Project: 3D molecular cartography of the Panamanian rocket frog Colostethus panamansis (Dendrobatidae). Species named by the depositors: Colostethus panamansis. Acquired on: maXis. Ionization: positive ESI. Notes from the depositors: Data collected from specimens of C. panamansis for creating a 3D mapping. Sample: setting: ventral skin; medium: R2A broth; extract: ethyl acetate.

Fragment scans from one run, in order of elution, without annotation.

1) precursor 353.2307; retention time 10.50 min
m/z 101.0356:37.9 115.0342:32.6 123.0713:43.6 124.1201:45.8 126.0917:40.1 135.0813:51.1 149.0647:34.8 154.0508:33.5 160.1005:40.1 186.0202:54.6 187.1173:35.7 192.0857:33.0 194.0958:44.9 195.1460:32.2 207.1322:30.4 221.1425:30.4 233.0508:35.3 236.1438:46.7 237.1040:31.7 249.0987:31.3 253.1486:31.3 255.1450:36.1 267.1508:30.8 269.1866:37.0 270.0746:30.8 273.0760:41.9 277.1721:37.0 279.2041:40.1 294.1191:41.9 305.1857:41.4 306.1333:49.3 309.1206:33.0 333.2778:100.0 338.3283:35.3 351.1017:42.3 351.2263:50.2.

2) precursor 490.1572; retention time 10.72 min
m/z 103.1240:8.0 112.0714:8.0 121.0815:8.0 122.9370:9.3 130.0478:6.8 148.9911:11.9 150.0558:13.9 159.0045:15.1 177.1640:8.4 181.0021:8.1 181.0751:15.3 182.0452:8.2 191.1262:7.6 200.0883:14.2 206.1000:8.2 214.0987:7.4 219.1056:9.1 219.1326:7.0 227.0838:9.4 231.0827:8.7 242.0752:8.0 271.2346:6.8 287.1436:7.2 293.1299:9.8 300.1675:8.2 304.0766:100.0 305.0810:14.7 307.1183:6.9 324.1985:11.2 336.1347:67.5 337.1316:33.1 354.1373:8.5 401.1707:8.9 444.3723:11.0 445.1663:7.4 490.1588:31.7.

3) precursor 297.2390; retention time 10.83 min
m/z 95.0522:24.3 95.0861:24.0 107.0846:29.4 112.1143:24.5 117.0461:31.0 121.0645:21.0 133.0522:28.8 135.1121:20.5 136.9749:36.4 139.1139:23.2 146.0254:25.9 147.1199:28.0 153.0676:32.1 161.0939:22.4 175.1456:20.8 176.1146:21.6 192.0334:98.4 198.0897:20.2 200.0556:27.8 209.0379:25.1 209.1785:23.4 225.0441:41.2 236.0321:24.8 247.0262:28.0 249.9899:28.3 250.1650:21.0 252.0788:20.8 252.1346:20.5 255.1328:20.5 265.0268:85.4 266.9963:87.9 268.0043:40.7 281.0403:29.4 282.0479:54.7 283.0309:100.0 284.0276:45.3.

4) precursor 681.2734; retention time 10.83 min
m/z 102.0908:3.5 131.0878:4.1 137.0538:3.3 153.0598:3.0 170.0618:3.1 170.9744:2.9 183.0638:8.1 195.1095:3.2 201.0922:3.4 230.0888:3.0 235.0756:3.4 247.1329:3.3 262.8976:3.4 315.1338:3.1 335.2224:4.1 337.2034:3.0 350.0365:3.6 350.1307:3.7 350.2033:5.0 367.1877:3.0 381.2565:3.1 392.2245:3.0 397.1028:3.7 400.1930:3.1 420.2137:4.2 436.0892:3.3 464.2859:4.0 545.2766:6.5 589.2727:3.0 591.2719:17.3 592.2862:6.7 622.0231:7.8 635.2760:8.9 678.4442:7.0 679.4506:10.6 681.2714:100.0.

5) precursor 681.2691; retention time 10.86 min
m/z 112.0524:6.9 120.0800:6.6 130.0650:7.3 160.0619:9.1 164.9167:8.1 167.0796:6.8 191.0373:10.3 207.1174:6.9 224.0027:8.8 231.1287:10.1 234.9930:9.3 261.0568:7.3 291.1961:8.2 315.1386:13.1 329.1564:7.1 335.2208:11.8 337.1796:7.7 347.0602:7.5 353.0831:7.6 355.1714:7.3 367.1853:6.8 393.3280:6.6 395.2413:6.3 440.1710:6.4 445.7485:7.5 453.1804:7.3 464.9866:6.3 498.2230:6.8 537.4719:8.4 556.2002:6.9 591.2810:28.7 622.0371:20.8 678.4321:7.0 679.2632:7.1 679.4607:16.2 681.2681:100.0.

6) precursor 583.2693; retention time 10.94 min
m/z 101.0408:6.7 111.0857:10.3 169.1001:8.5 179.0477:7.1 232.1498:8.6 236.1174:7.4 243.0290:8.0 245.0961:13.5 250.0488:8.5 253.1184:10.1 261.0187:7.1 262.0645:8.0 267.1558:8.6 269.1107:8.2 279.1918:8.0 281.0979:7.6 288.1159:6.9 308.2435:6.7 309.1396:10.6 310.2394:6.7 311.1312:7.1 321.2452:11.2 325.2359:11.9 332.0256:7.5 344.2404:9.2 345.9902:9.3 363.0306:8.0 410.1354:8.1 448.3093:7.8 468.1209:8.2 507.5175:7.3 521.2512:7.0 558.0034:12.7 580.4990:6.8 581.2536:7.1 583.2733:100.0.

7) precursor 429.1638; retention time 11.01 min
m/z 100.0762:11.4 116.9099:5.1 120.0772:12.8 128.0682:5.2 129.0677:3.8 130.0562:4.5 130.0811:3.9 132.0957:5.5 133.0583:9.1 137.0224:66.4 137.0693:7.0 138.0296:9.2 138.0805:14.2 152.0646:4.3 156.0788:5.3 159.0829:6.1 162.0466:3.9 193.0611:4.9 201.1395:27.0 205.0774:5.0 206.0829:4.6 213.1139:3.9 229.1325:100.0 230.1278:4.1 239.0080:4.9 259.0764:5.4 275.1384:99.4 276.1411:18.8 297.1598:5.2 306.1351:3.9 315.1501:4.1 352.1166:4.1 356.0988:4.8 368.3958:4.1 394.3166:3.9 426.4123:4.7.

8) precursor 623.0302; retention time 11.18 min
m/z 125.9911:3.8 245.9328:4.3 247.9286:3.8 269.9363:6.4 274.9324:4.3 287.9467:4.6 289.9462:6.0 290.9261:5.2 291.9383:5.7 311.9470:4.3 329.9572:4.4 331.9536:13.0 351.9562:6.9 352.9470:3.8 353.9509:6.5 373.9623:6.4 393.9696:26.3 413.9741:16.0 415.9710:12.2 455.9876:20.8 457.9808:9.1 475.9947:23.7 477.9895:35.4 540.0061:97.9 541.0087:13.6 558.0175:25.5 623.0302:100.0.

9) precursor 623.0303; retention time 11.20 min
m/z 245.9344:3.7 267.9372:4.6 269.9340:4.1 274.9304:3.7 289.9429:5.6 290.9216:4.5 309.9518:3.9 311.9494:3.9 329.9632:3.8 331.9521:11.7 333.9478:4.3 351.9601:11.7 373.9611:6.2 393.9717:20.0 395.9647:4.1 411.9833:5.0 413.9771:10.7 415.9690:14.0 455.9888:16.3 457.9803:6.1 475.9917:17.7 477.9893:36.2 478.9833:3.6 540.0056:93.6 541.0059:13.4 558.0153:28.7 559.0215:6.1 623.0310:100.0.

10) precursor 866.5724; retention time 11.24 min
m/z 95.0866:7.5 97.0634:3.7 99.1202:3.4 106.0634:2.6 135.1157:2.9 151.1413:3.4 170.0790:2.6 188.0887:12.1 191.0355:3.3 205.0304:2.6 206.0998:2.5 220.0413:4.6 239.2314:3.7 247.1211:3.3 248.2207:2.9 261.1184:2.7 285.0014:3.3 286.0660:5.4 297.1221:2.6 299.2487:2.6 304.0775:5.7 328.1231:2.6 353.2311:2.5 390.2548:2.9 456.0633:3.5 475.4196:2.7 553.2817:2.5 563.5039:100.0 564.5089:35.7 565.5154:8.6 646.2306:2.7 650.4746:3.0 673.9091:2.5 704.5538:2.6 782.5176:4.6 849.6020:2.5.

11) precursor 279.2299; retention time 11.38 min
m/z 119.0656:3.4 119.0842:2.7 131.0717:3.3 132.0851:4.1 136.0574:3.9 147.1161:4.3 148.9751:3.3 149.0212:100.0 150.0265:12.0 150.0766:3.6 154.0623:4.1 158.0611:3.8 159.0359:3.1 162.1393:3.3 163.0547:4.1 167.0334:15.7 209.1196:3.8 221.1872:3.3 227.1489:4.1 235.1729:2.6 236.0844:2.8 245.2183:3.2 262.0880:3.1.

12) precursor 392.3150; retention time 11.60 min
m/z 109.0992:4.1 117.0266:2.8 120.0814:5.1 123.0850:2.9 138.0233:4.2 149.0279:3.8 168.0532:3.6 173.0213:3.4 176.9615:3.4 184.0359:3.0 184.0509:3.2 185.0574:3.6 207.0619:2.9 207.0795:3.1 215.0098:3.5 220.8879:4.2 226.0392:3.8 229.1173:2.8 236.1605:2.8 241.1328:4.0 248.1835:6.0 249.1148:3.6 251.0491:3.1 251.1297:2.9 251.1838:4.7 264.1913:4.5 272.0989:3.1 287.1053:3.1 296.1669:3.1 300.0612:3.0 305.6933:3.4 312.0779:2.9 315.2200:2.9 348.1639:3.2 390.2987:14.4 392.3107:100.0.

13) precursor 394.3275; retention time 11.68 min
m/z 97.1036:6.4 114.0540:5.0 149.0181:6.7 151.0527:4.7 151.1542:4.6 165.0812:3.9 186.1081:3.4 187.1416:4.5 192.1019:3.5 196.0417:3.7 206.0833:3.5 207.1159:3.7 223.1807:5.2 234.1157:4.0 235.0054:3.7 237.1847:3.9 244.1057:3.7 250.0414:5.3 252.9510:3.5 267.1185:4.3 269.0435:5.2 291.1671:6.3 294.0728:3.5 298.2770:3.5 298.7318:3.5 306.1366:5.0 334.0600:3.4 336.2234:14.2 349.2137:5.4 350.1600:4.1 350.2073:3.7 351.1853:6.5 375.3058:3.9 392.2887:10.0 392.3194:7.4 394.3278:100.0.

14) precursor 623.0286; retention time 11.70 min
m/z 289.9411:6.1 290.9243:4.3 309.9515:3.5 331.9579:8.2 351.9627:5.8 393.9702:17.2 395.9699:4.3 413.9755:10.1 415.9699:9.7 455.9883:18.5 457.9856:4.2 475.9934:14.3 477.9911:26.8 540.0061:80.9 541.0092:10.0 558.0146:21.9 559.0222:4.9 623.0314:100.0.

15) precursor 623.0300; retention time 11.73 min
m/z 125.9909:5.7 245.9327:4.4 287.9502:4.1 289.9420:7.3 290.9306:4.8 291.9336:5.9 309.9499:6.0 331.9543:9.3 351.9639:6.8 353.9559:5.2 373.9612:4.8 393.9716:25.0 413.9750:12.6 415.9766:13.2 455.9878:20.0 457.9893:5.2 475.9944:21.8 477.9921:35.3 478.9880:4.8 540.0101:81.5 541.0095:9.5 558.0191:32.0 559.0124:4.0 623.0344:100.0.

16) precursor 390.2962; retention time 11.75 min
m/z 100.0069:2.8 119.9076:2.1 130.0883:3.0 132.0045:2.1 132.0600:2.4 148.9999:2.2 162.9564:2.1 182.0277:3.0 187.1124:2.1 203.1811:2.1 212.0656:2.3 213.1479:2.1 230.1073:2.8 234.1066:2.0 236.1612:1.9 245.1050:2.0 249.0330:2.1 262.0817:2.6 276.0360:2.8 278.2137:2.2 289.0621:1.9 293.1418:2.3 319.2142:2.8 322.0994:3.2 324.1432:2.3 333.2559:2.8 335.1620:2.1 355.3222:2.4 356.1599:2.3 365.2496:2.4 370.2733:1.9 370.2967:2.5 371.1555:2.2 387.2361:1.9 388.2898:2.3 390.2995:100.0.

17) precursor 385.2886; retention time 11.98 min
m/z 95.0507:5.6 101.0629:4.0 109.0948:4.0 114.0897:4.3 137.0945:4.7 138.0150:3.9 147.0739:4.8 173.0771:4.5 179.0659:5.7 180.0036:3.8 184.0800:4.1 185.1232:3.6 188.0673:4.2 197.0544:3.8 208.0803:4.3 208.2074:4.2 209.0247:3.8 213.0702:4.2 221.2254:4.3 225.1226:6.0 227.0723:3.8 238.0686:5.0 242.2104:6.1 243.1119:4.2 271.1159:4.9 280.1002:3.9 282.2760:4.0 294.0731:4.6 295.1368:4.0 312.1606:8.5 323.2928:4.8 323.3151:4.2 326.1793:4.6 337.2384:4.3 383.2702:15.5 385.2926:100.0.

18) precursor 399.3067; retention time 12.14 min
m/z 95.0900:2.9 105.0725:3.1 123.1139:4.4 126.0855:2.7 129.1012:2.9 140.0690:2.1 152.0677:3.2 156.8678:2.6 159.0719:2.3 162.0589:2.2 164.1539:2.4 165.0546:3.4 194.0745:4.6 197.0883:2.5 223.1734:2.5 224.1008:2.3 227.1259:2.5 234.0451:3.1 234.1044:2.7 237.1092:5.2 241.1243:2.3 244.1052:2.5 255.1832:2.2 259.1286:2.4 267.2091:2.3 279.1801:2.3 297.1234:2.2 336.2236:10.3 336.3484:3.4 337.2260:2.8 337.2767:2.2 341.2695:2.2 382.9413:2.4 383.2767:3.0 397.2966:4.3 399.3077:100.0.

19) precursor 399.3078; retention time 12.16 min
m/z 95.0874:3.4 118.9100:3.0 123.0409:3.5 125.0982:3.2 138.0872:2.9 151.1072:4.4 152.1440:2.9 154.8671:4.2 155.0860:4.0 159.0809:3.9 171.1678:5.2 172.0895:3.5 181.1010:3.7 194.1051:3.1 199.0737:3.7 210.0885:2.9 224.0838:5.3 227.0660:4.0 228.1554:3.7 230.9772:4.0 234.1197:5.3 237.0756:4.0 243.0747:6.4 243.1482:4.1 269.0105:3.1 277.0936:2.9 291.1698:8.8 309.1283:3.0 329.0856:3.6 336.2263:5.6 363.2749:4.5 380.2610:3.1 396.4189:5.3 397.3188:3.1 397.4194:6.6 399.3053:100.0.

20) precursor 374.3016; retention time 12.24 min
m/z 103.0805:0.8 105.0658:0.9 109.0993:0.9 111.0853:1.0 114.0403:1.1 121.0676:1.2 137.1265:0.8 138.0866:1.2 149.0378:0.8 152.0661:1.0 154.1397:1.1 167.0690:1.2 171.0733:1.2 176.0868:1.3 185.1338:0.9 192.9780:1.1 195.8567:0.8 210.1140:0.8 211.0930:1.2 228.9992:0.8 230.9994:1.5 231.0766:0.9 243.1418:1.0 245.0343:0.8 247.0097:1.7 267.1533:0.9 273.1180:0.8 285.1457:1.8 293.1639:0.8 298.0461:0.8 306.1158:1.1 314.0894:1.0 355.0887:0.9 358.2248:0.8 372.2842:1.0 374.3028:100.0.

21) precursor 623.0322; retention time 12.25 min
m/z 289.9435:5.4 290.9236:3.6 291.9366:3.9 329.9595:3.8 331.9523:8.7 333.9491:3.4 351.9615:7.7 353.9520:8.2 391.9782:4.4 393.9697:21.4 395.9690:3.9 413.9730:13.3 415.9705:9.2 416.9534:3.5 455.9872:17.9 457.9843:4.6 475.9914:17.1 477.9886:30.1 478.9905:4.8 540.0038:87.7 541.0041:10.7 558.0143:30.8 559.0188:5.0 623.0313:100.0.

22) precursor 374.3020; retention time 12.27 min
m/z 97.0623:2.1 109.0635:0.8 121.0967:0.9 126.0397:1.0 130.0827:1.0 133.0923:1.3 143.1080:0.9 147.1152:1.5 149.0564:2.8 151.0592:1.0 153.1025:0.8 156.1333:0.9 160.0761:1.0 167.1102:0.8 169.0338:0.8 177.1029:0.9 187.1051:1.2 193.9758:0.9 196.0829:1.1 199.0671:1.2 205.0832:1.1 209.1393:0.9 213.1244:1.1 227.0208:1.6 229.0092:0.9 230.9988:0.9 237.1246:0.9 242.0851:1.0 247.1421:0.9 248.1038:0.9 259.1175:0.9 295.0536:1.2 296.0834:0.9 298.2673:0.9 339.2498:1.0 374.3047:100.0.

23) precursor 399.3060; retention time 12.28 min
m/z 123.0432:3.1 123.0841:4.9 123.1202:4.8 133.0986:3.2 144.0829:7.7 151.1516:6.1 153.0854:2.8 155.0697:3.9 161.1305:3.1 168.1148:3.1 179.0953:3.0 182.1077:4.1 194.0675:2.8 198.1893:3.0 203.1252:3.6 209.1983:3.9 229.1979:3.0 232.1427:3.1 237.1067:4.6 240.1339:3.3 251.1362:4.5 255.0753:2.8 263.1227:3.4 281.1839:3.0 291.1718:6.4 292.1766:3.9 305.1882:3.5 309.1670:2.8 336.2282:19.0 338.2346:3.3 340.1111:2.8 363.3250:3.5 396.4105:3.8 397.1610:3.3 397.4227:4.8 399.3064:100.0.

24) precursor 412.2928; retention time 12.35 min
m/z 99.0826:5.1 100.0846:4.8 113.1009:5.2 131.0445:5.5 147.9925:4.0 148.0482:4.2 149.1349:5.6 156.1747:4.9 165.0952:4.6 166.1546:4.3 169.0783:4.0 177.0880:5.5 182.0579:5.0 183.0911:4.8 198.0745:4.1 202.0638:4.8 210.1480:3.8 223.0483:4.0 224.1253:5.7 237.0465:4.2 244.1699:3.8 263.0264:4.3 291.1695:4.9 291.2391:3.9 305.1079:4.4 305.3158:4.2 312.1845:4.2 316.9937:4.2 349.2151:3.9 351.7811:4.1 366.2564:4.4 373.2157:4.4 376.2747:11.0 376.3202:100.0 377.3178:28.1 378.3233:5.1.

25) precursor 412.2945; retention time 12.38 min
m/z 123.0442:3.0 141.0917:2.6 151.1064:4.4 160.9642:2.3 165.1002:3.1 167.0382:2.9 175.9720:3.3 195.1298:3.3 198.1367:2.2 214.9819:2.4 225.1437:2.4 242.1402:2.8 249.0201:4.9 250.1845:2.5 251.1819:2.3 253.0544:2.5 253.0870:2.8 255.1351:3.0 263.2542:3.0 272.0879:6.8 273.0753:2.3 297.1135:2.3 305.2970:3.0 310.3137:2.9 319.3183:3.4 330.3103:3.2 333.0871:2.5 351.1982:4.3 354.3516:2.4 358.1874:2.3 365.2119:3.1 366.2384:3.1 367.2480:2.2 376.3186:100.0 377.3190:39.3 410.2510:2.2.

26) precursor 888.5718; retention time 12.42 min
m/z 99.0765:2.7 111.0787:1.7 111.1160:1.3 140.9569:1.8 193.0798:1.6 204.0876:1.6 220.0355:1.5 233.0451:1.3 250.0555:1.8 299.2562:13.2 300.2607:7.0 301.2675:7.1 305.1679:1.9 324.0326:1.4 326.0640:3.1 365.1010:2.4 381.1345:1.3 410.2338:1.5 433.0572:1.4 440.3110:1.4 503.4123:1.6 505.0553:1.5 523.4795:2.8 524.4778:6.2 525.4720:4.1 573.3582:1.5 589.5153:9.3 590.5337:3.6 645.3427:24.5 646.3458:10.3 647.3572:1.6 787.2705:1.4 852.5416:1.8 885.1158:1.3 886.0676:1.7 888.5744:100.0.

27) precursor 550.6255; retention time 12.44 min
m/z 127.0441:1.1 127.1592:1.0 140.0772:0.8 152.0779:1.1 175.1483:1.2 178.1547:0.9 193.0217:1.7 194.0199:1.2 207.1781:0.9 252.0574:0.8 260.0745:0.9 268.2674:1.7 279.9445:1.0 282.2869:1.0 292.2070:1.0 298.3535:6.2 299.3029:0.9 304.0925:0.9 305.1373:4.7 306.1346:1.7 325.1534:0.9 336.1874:1.1 338.1006:0.9 363.0664:0.9 363.1441:0.9 387.3120:0.9 393.2630:0.8 419.2267:0.9 423.1495:0.9 431.1686:1.2 444.2788:0.8 445.1932:1.3 492.2738:0.9 507.2176:1.0 531.4485:0.8 550.6257:100.0.

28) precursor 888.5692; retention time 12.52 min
m/z 299.2583:10.7 300.2602:12.7 301.2606:3.9 302.2648:1.2 365.0992:1.0 376.3191:0.9 523.4742:2.6 524.4752:3.5 525.4758:3.7 526.4792:2.7 577.5173:0.9 589.5193:2.3 645.3449:20.4 646.3521:4.4 647.3519:2.8 888.5745:100.0.

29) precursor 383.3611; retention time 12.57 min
m/z 110.1097:8.3 127.8562:6.5 128.1079:60.0 137.0917:7.3 145.1333:100.0 149.0555:6.2 166.0877:6.0 168.1006:6.3 179.1462:8.1 180.1028:12.4 192.9860:8.2 206.1223:11.6 225.1703:14.0 233.1290:5.7 234.1150:31.3 236.1275:11.8 241.0549:6.3 263.1334:6.8 279.1730:11.7 291.1717:27.5 292.1716:10.0 308.1994:8.1 309.3094:5.5 322.2013:6.0 323.1588:6.9 324.3165:14.7 335.2557:7.4 336.1697:6.2 336.2308:37.6 337.1845:9.0 337.2278:14.7 341.3561:23.1 349.1986:5.8 359.0228:8.1 365.2299:5.7 381.2870:52.0.

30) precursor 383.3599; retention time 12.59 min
m/z 97.0259:7.0 112.0775:16.7 113.0750:6.9 126.0901:6.4 127.9546:6.0 128.1055:36.6 129.1105:9.2 133.1015:10.1 145.1325:83.0 150.0603:10.5 165.0704:9.7 166.0848:6.5 168.0989:19.5 179.0522:7.7 180.0980:12.9 182.1162:9.8 182.1462:6.8 206.1185:7.2 210.1134:7.5 222.0924:6.4 225.1568:10.8 263.1353:13.2 263.1639:6.5 263.2390:6.1 268.1308:6.2 270.1628:6.8 279.1679:14.5 291.1721:27.6 293.1901:9.0 324.3235:20.8 336.2296:58.8 337.2278:12.5 341.3572:17.6 368.4026:9.1 381.1367:6.8 381.2860:100.0.

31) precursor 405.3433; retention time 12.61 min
m/z 123.0274:6.3 125.0601:6.2 146.0800:6.7 150.0813:4.7 171.0136:15.3 180.1305:4.5 186.0572:5.1 209.0885:5.4 225.0443:4.4 233.1063:8.9 237.0228:4.8 241.0525:5.5 248.1543:4.5 257.2174:7.1 283.2673:6.5 296.2852:6.3 315.1868:4.6 315.2666:5.3 325.2282:4.5 331.1946:4.3 335.2118:5.2 345.2380:5.2 358.2177:4.4 360.2357:4.3 361.1949:10.4 362.1692:7.4 388.2806:5.3 403.0434:6.4 405.3453:100.0.

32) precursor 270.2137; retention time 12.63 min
m/z 98.0584:6.3 98.1034:7.2 105.0703:6.3 110.0631:6.7 124.1176:5.9 126.0914:17.1 130.0058:11.3 136.0695:5.6 140.1070:14.1 144.0486:20.7 145.0669:7.0 153.0605:7.2 157.0983:7.7 167.1183:17.9 168.1000:52.4 169.0993:12.1 181.1300:7.3 182.1148:10.7 207.1475:12.0 213.1106:6.3 224.1257:8.5 225.1601:100.0 226.1473:20.8 230.1397:12.0.

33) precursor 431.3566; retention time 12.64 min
m/z 112.0776:4.2 114.9331:5.6 118.0895:7.4 137.0685:4.8 138.0879:5.5 152.1122:4.9 159.0099:5.1 159.1121:4.7 173.0974:5.9 182.1294:4.2 191.1788:7.0 205.1186:4.4 209.0550:4.3 219.1813:6.2 222.1461:4.3 223.1064:6.1 223.1401:5.6 227.1393:4.6 243.2095:5.0 247.1040:4.8 249.1592:5.9 251.1460:4.5 258.0800:5.4 270.0907:4.1 274.0534:4.5 284.0544:4.5 285.1490:5.1 303.1298:5.5 322.1704:4.1 324.3560:5.4 370.2872:5.5 387.1825:10.2 394.2563:4.6 411.2035:7.3 429.2691:4.1 431.3604:100.0.

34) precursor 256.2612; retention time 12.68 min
m/z 96.0829:6.0 97.0590:5.6 103.1219:6.0 116.1064:4.9 119.0841:7.3 134.1005:7.5 136.0742:4.9 154.0854:9.1 155.0676:14.2 167.0813:4.8 167.9703:4.5 169.1352:7.3 173.0938:6.5 174.0761:4.8 174.1089:5.4 182.0782:19.0 182.1111:7.9 193.1271:4.7 197.1092:6.0 209.0835:5.7 210.1168:17.5 212.1221:17.0 213.1403:7.5 256.2626:100.0.

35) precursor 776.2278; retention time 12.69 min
m/z 149.0473:7.2 167.0524:13.0 223.0639:35.6 224.0573:6.9 225.0435:17.4 226.0504:6.1 267.0030:9.3 281.0531:11.1 285.0110:9.9 297.0854:9.6 299.0636:29.5 300.0616:27.0 301.0558:16.9 303.0181:7.6 327.2371:5.3 341.0150:10.5 346.9813:5.3 355.0699:100.0 356.0702:34.4 357.0687:26.5 358.0679:6.5 359.0271:59.4 360.0302:15.3 361.0227:8.3 371.0995:35.1 372.1074:10.5 373.0808:10.5 374.0807:9.5 415.0376:10.3 416.0302:6.7 429.0881:36.5 430.0857:22.0 445.1232:10.3 446.1186:6.6 447.1115:5.5 504.0930:6.8.

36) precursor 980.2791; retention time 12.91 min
m/z 147.0625:9.2 149.0453:21.3 167.0537:17.9 221.0852:25.6 223.0813:8.9 225.0420:69.9 226.0417:11.4 227.0471:10.7 239.0933:94.9 240.0999:17.1 241.0947:9.7 281.0493:20.5 285.0117:17.8 295.0988:21.7 299.0607:100.0 300.0593:24.3 301.0612:22.1 341.0196:17.4 342.0206:11.4 355.0699:96.3 356.0688:42.8 357.0652:13.8 359.0293:66.4 360.0271:28.4 361.0269:12.7 371.1265:10.2 373.0714:10.9 415.0345:46.4 416.0486:10.7 429.0881:77.1 430.0879:31.4 431.0905:29.7 489.0571:13.1 503.1056:41.3 504.1065:11.9 505.1004:17.7.

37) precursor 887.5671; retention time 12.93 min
m/z 111.1160:3.6 171.0601:2.3 173.0799:1.7 203.0569:1.7 205.1240:2.1 210.0693:1.9 227.2341:2.5 229.1471:1.8 263.0144:3.3 290.0392:2.1 299.2551:11.0 300.2587:12.9 300.3670:1.7 301.2870:2.0 326.0634:1.7 327.0337:1.8 331.2924:1.5 347.0674:1.7 356.1577:1.9 376.3201:1.8 405.1223:1.8 450.1391:1.7 461.2544:1.9 471.1554:1.5 523.4706:3.4 524.4691:6.9 525.4711:3.2 532.1815:1.7 540.2350:1.7 590.1830:1.6 645.3492:13.5 646.3602:2.0 647.3578:2.5 868.1035:1.6 884.7337:2.0 887.5710:100.0.

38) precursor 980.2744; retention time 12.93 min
m/z 149.0451:9.5 167.0530:23.9 168.0504:14.6 221.0837:12.1 225.0426:28.1 239.0936:60.7 240.0925:14.5 241.0914:15.0 281.0488:33.9 282.0548:13.1 285.0122:8.3 286.0060:8.4 295.1033:20.5 299.0634:100.0 300.0598:20.2 301.0620:14.8 302.0659:9.3 313.1052:15.6 341.0208:13.1 355.0723:72.5 356.0797:28.1 357.0704:15.5 358.0742:7.8 359.0318:45.1 360.0306:22.5 361.0273:9.4 373.0777:8.9 415.0383:15.6 416.0418:15.4 418.9966:8.4 429.0916:61.3 430.0920:23.8 431.0861:20.4 503.1048:31.5 504.1093:17.1 505.0927:7.6.

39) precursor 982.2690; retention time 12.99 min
m/z 149.0444:6.9 167.0559:31.6 207.0362:6.0 221.0863:18.0 225.0434:24.4 239.0942:65.6 240.0957:9.2 281.0500:11.7 285.0085:9.9 295.1023:9.7 299.0596:100.0 300.0621:31.4 301.0587:25.0 302.0594:6.4 313.1103:7.6 341.0262:7.4 342.0170:6.7 355.0696:63.6 356.0668:22.4 357.0674:14.7 359.0288:40.1 360.0313:19.5 361.0287:12.1 369.1183:8.0 373.0798:6.5 415.0354:27.6 416.0310:15.2 417.0332:6.0 429.0883:56.2 430.0915:24.6 431.0821:23.2 432.0846:7.0 503.1069:29.3 504.1126:9.3 505.1042:9.4 506.1045:6.9.

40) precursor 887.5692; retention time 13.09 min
m/z 161.1305:6.7 175.1335:7.3 201.1161:5.4 283.1823:5.7 284.9928:4.8 299.2633:27.8 326.0573:4.7 343.1266:5.4 423.1432:5.1 439.1870:5.3 479.2866:5.5 502.1417:5.1 511.2321:4.9 524.4689:16.7 525.4679:7.3 632.0791:5.5 645.3452:9.0 646.3466:5.8 681.2753:4.9 692.2488:4.7 843.5099:5.4 887.5679:100.0.
